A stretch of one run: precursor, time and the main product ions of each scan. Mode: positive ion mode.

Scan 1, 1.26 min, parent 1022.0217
171.0632/37 172.0382/29 387.7244/19 396.8663/15 397.2470/32 573.7413/22 594.7596/39 613.8560/29 730.6055/38 755.6119/16 771.6723/29 834.6791/22 943.9843/100 944.0649/21 944.9946/33 949.2887/16 983.9535/14 1001.5316/48

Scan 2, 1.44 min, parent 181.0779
101.0022/41 102.0105/43 127.0525/64 128.9395/49 145.0560/52 155.0609/55 156.9577/27 181.0786/100

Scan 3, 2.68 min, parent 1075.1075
154.0986/100 157.0822/51 226.9965/22 344.1893/48 512.0499/42 632.5787/31 662.1567/46 665.5824/33 677.9685/49 678.6890/26 717.8528/23 749.7263/36 757.6331/32 831.7155/25 864.6741/30 877.2562/26 943.9816/27 990.7780/40

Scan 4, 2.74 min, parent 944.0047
168.8833/94 195.0106/90 257.9261/61 298.3500/22 303.9281/100 647.8972/43 664.0927/49 680.9139/73 703.8788/49 808.7079/94 886.1312/10

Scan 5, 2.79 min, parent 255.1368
91.0522/11 94.0685/17 98.9600/14 99.9903/12 103.0546/28 117.0648/11 118.0628/23 120.0402/9 120.0795/100 121.0800/16 122.0746/9 136.0627/33 136.9270/10 176.8939/10 198.9328/10 234.9578/10

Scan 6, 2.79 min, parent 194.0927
92.0444/6 93.0567/9 93.0727/6 94.0661/7 102.0447/6 103.0534/40 106.0663/10 108.1264/6 113.9481/6 118.0687/17 119.0715/6 120.0802/100 121.0829/16 128.0686/7 136.0602/26 148.0577/14 149.0659/10 152.0315/6

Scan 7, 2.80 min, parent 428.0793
168.8447/15 192.9264/15 202.2337/14 242.9939/15 243.9944/17 244.9778/18 245.0059/12 247.8867/13 252.9039/12 261.0069/100 262.0047/16 263.0015/19 269.0236/12 271.0021/47 272.9993/50 273.9922/12 286.8569/13 378.8521/15

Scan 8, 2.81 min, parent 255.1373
54.9544/3 80.0257/3 91.0529/10 93.0572/7 93.0765/4 94.0671/4 94.9717/3 101.0839/3 101.9121/3 103.0524/25 103.8704/3 108.8915/3 117.0540/3 118.0615/7 119.0714/14 120.0805/100 121.0826/5 136.0617/18

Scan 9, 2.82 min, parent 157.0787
77.9578/69 99.0947/91 101.0359/67 101.1099/97 102.1089/74 103.0549/74 106.9828/60 109.0090/97 113.0194/79 133.9712/79 140.0492/86 141.0648/78 143.0518/86 146.0093/62 152.0470/100 154.0535/55 154.0694/67 155.0585/59

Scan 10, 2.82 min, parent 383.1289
45.9992/10 57.9162/9 93.0572/11 94.9640/10 103.0534/12 117.9040/11 118.0760/16 120.0162/11 120.0796/100 136.0628/19 143.9722/11 158.9264/12 203.0576/80 203.0923/9 204.0580/12 205.0684/10 255.0863/14 255.1341/79

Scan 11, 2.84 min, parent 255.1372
45.9843/7 93.0558/16 102.0428/8 103.0496/16 106.0626/8 119.0816/10 120.0511/9 120.0789/100 121.0864/20 122.0857/8 130.0653/7 131.0592/7 133.0077/8 136.0618/24 149.0725/8 158.9340/9 212.8973/10 255.1372/7

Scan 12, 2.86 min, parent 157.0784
82.9724/34 84.9365/34 101.1074/100 102.0428/56 109.0104/82 115.0507/90 116.0097/40 118.0617/40 122.0180/48 127.0425/68 134.0034/50 140.0518/95 142.0598/66 145.0097/86 146.0169/51 152.0444/85 153.0521/52 155.0621/83

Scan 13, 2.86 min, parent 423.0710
76.9523/16 193.8174/18 240.9877/14 242.8327/14 242.9975/19 243.9973/14 244.9922/19 246.0067/14 259.1360/14 261.0044/100 262.0161/19 262.9999/43 264.0031/23 267.8786/14 271.0033/58 272.0070/32 272.9998/59 275.1132/14

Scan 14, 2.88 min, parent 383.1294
62.0562/8 67.9324/7 93.0668/6 167.8839/8 174.0463/10 174.9166/5 178.8821/7 188.8919/6 202.9702/8 203.0563/100 204.0631/24 212.0529/5 221.0679/10 250.8663/5 250.9388/5 313.1580/7 338.9983/8 345.8007/8

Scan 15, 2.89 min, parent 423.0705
145.0129/15 153.1115/16 232.0167/15 242.9947/29 243.0247/19 243.9974/17 244.9976/41 246.0068/19 256.9779/19 261.0058/100 262.0079/34 263.0038/56 271.0017/57 272.0100/23 272.9992/97 274.0011/16 313.1298/15 367.9446/15

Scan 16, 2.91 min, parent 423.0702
153.8613/13 178.9009/13 192.2414/15 194.8748/12 204.0493/11 242.9950/34 243.9944/13 244.9889/16 249.0947/15 260.9144/17 261.0043/100 262.0119/15 263.0053/19 267.8529/13 271.0044/40 272.0037/10 272.9981/28 274.0054/11

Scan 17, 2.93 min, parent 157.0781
70.9124/15 101.1070/30 102.0478/16 107.0282/16 115.0526/100 115.9434/15 120.0016/25 122.0187/18 127.0417/21 128.0513/35 140.0507/32 141.0529/17 142.0590/36 145.0029/20 146.0144/28 152.0473/33 153.0454/24 154.0669/15

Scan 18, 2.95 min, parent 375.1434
120.0563/58 158.0795/23 180.0635/24 199.0199/26 206.0890/30 222.0992/31 223.1125/22 226.0496/43 227.0694/27 228.0618/36 231.9381/26 233.7543/22 243.0813/23 271.9206/24 282.1025/100 283.1060/59 284.1186/24 372.9134/27

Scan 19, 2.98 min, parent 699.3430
179.0845/23 198.0887/27 211.0947/41 314.1063/27 314.1345/36 339.1726/45 360.2201/23 397.1916/38 447.1862/29 549.2759/100 550.2733/27 551.2959/31 555.6226/23 560.0838/23 663.3149/33 664.3126/24 681.3072/46 682.3243/45

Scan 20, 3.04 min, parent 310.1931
120.0184/28 133.0765/30 146.0382/25 174.0791/30 177.0103/25 179.0632/33 180.0687/24 183.0887/27 186.0333/22 195.0748/24 198.0229/100 222.0946/25 228.9196/24 238.0922/24 256.0875/33 267.1496/21 272.0583/25 304.9529/24

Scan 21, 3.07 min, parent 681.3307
153.1067/17 198.0597/16 200.0854/16 296.1186/24 297.1201/20 314.1225/15 367.2769/17 414.2347/19 448.1943/26 474.2167/23 531.2665/24 532.2774/30 549.2892/40 594.2407/16 624.2650/19 625.2706/16 663.3159/37 681.3271/100

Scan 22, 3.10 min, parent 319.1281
136.0688/23 139.0451/26 149.0699/20 152.0249/25 168.0774/19 169.9067/24 187.0847/100 194.0114/31 201.2441/22 213.0772/20 223.0819/21 224.0908/30 238.1109/40 239.1036/33 240.1142/26 251.0678/22 266.0868/22 301.0724/28

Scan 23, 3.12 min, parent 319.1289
46.9967/13 110.8609/13 119.0717/13 127.9673/15 136.0595/13 137.0481/23 149.0700/13 159.1121/13 187.0840/100 197.0117/14 211.0976/12 223.0804/13 225.0979/23 227.0864/12 238.1068/46 247.1540/12 262.0472/16 273.1322/17

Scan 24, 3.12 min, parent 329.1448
114.9596/35 121.1024/33 131.0584/100 138.1057/31 145.0696/57 152.0520/32 167.0619/33 172.0748/34 185.0682/32 196.0908/34 211.1121/34 238.0940/34 244.0840/43 245.0869/38 251.1344/41 256.1077/38 283.1004/39 304.8383/37

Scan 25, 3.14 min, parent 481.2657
141.0215/19 158.9115/18 189.0372/18 190.0319/15 228.9138/19 230.0385/16 239.0855/25 256.0570/15 301.0487/9 306.8575/16 332.9646/14 337.1105/8 341.2012/16 384.3852/21 403.6762/20 435.2342/15 447.0647/16 481.2589/100

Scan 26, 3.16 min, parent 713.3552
81.0171/31 101.0000/34 197.0733/58 197.0985/34 286.1328/32 290.8250/31 299.1351/56 342.9055/34 359.2541/36 409.1694/33 449.1878/51 450.1774/46 511.3701/32 531.2759/66 532.2657/85 549.2750/62 550.2889/46 664.3201/100

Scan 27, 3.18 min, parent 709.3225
230.8664/25 254.9467/21 314.1266/37 328.9165/20 367.8802/26 393.2944/21 396.2076/28 449.1768/23 473.2648/25 503.2693/26 504.2343/23 531.2672/30 532.2706/25 549.2642/26 599.9121/21 663.3083/100 664.3117/59 664.3686/32

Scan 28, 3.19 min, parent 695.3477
296.1190/24 297.1269/24 340.1561/14 372.1870/11 448.1966/13 474.2212/20 475.2096/20 506.2323/12 531.2735/21 532.2599/19 563.2964/21 564.2949/18 580.2175/12 606.2457/13 639.2894/11 663.3146/14 664.3160/23 695.3439/100

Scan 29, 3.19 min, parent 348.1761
135.0584/21 136.0584/38 136.9758/24 170.0797/40 187.0853/20 216.0887/20 232.0985/25 238.1122/100 254.1193/28 258.1182/20 267.1191/20 269.9219/25 285.1165/24 296.1186/30 309.1555/22 310.9008/21 313.1443/30 341.1786/27

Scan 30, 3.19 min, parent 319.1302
45.9371/9 109.0472/7 135.0561/8 136.0612/8 142.0703/7 145.0467/8 186.0767/7 187.0091/11 187.0820/100 187.8838/10 194.9552/8 197.0814/8 209.9769/7 224.0819/12 238.0092/7 238.1093/59 239.1016/11 296.8806/7

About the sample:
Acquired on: maXis
Study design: A library of known pharmacologically active compounds was pooled by plate row and analysed by LC-MS/MS to build reference spectra for a spectral library. Each run holds a pool of compounds from one library stock plate, with no biological comparison.
This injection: dose: 10 µM; run type: standard; extract: methanol
Study: NIH Pharmacologically Active Library
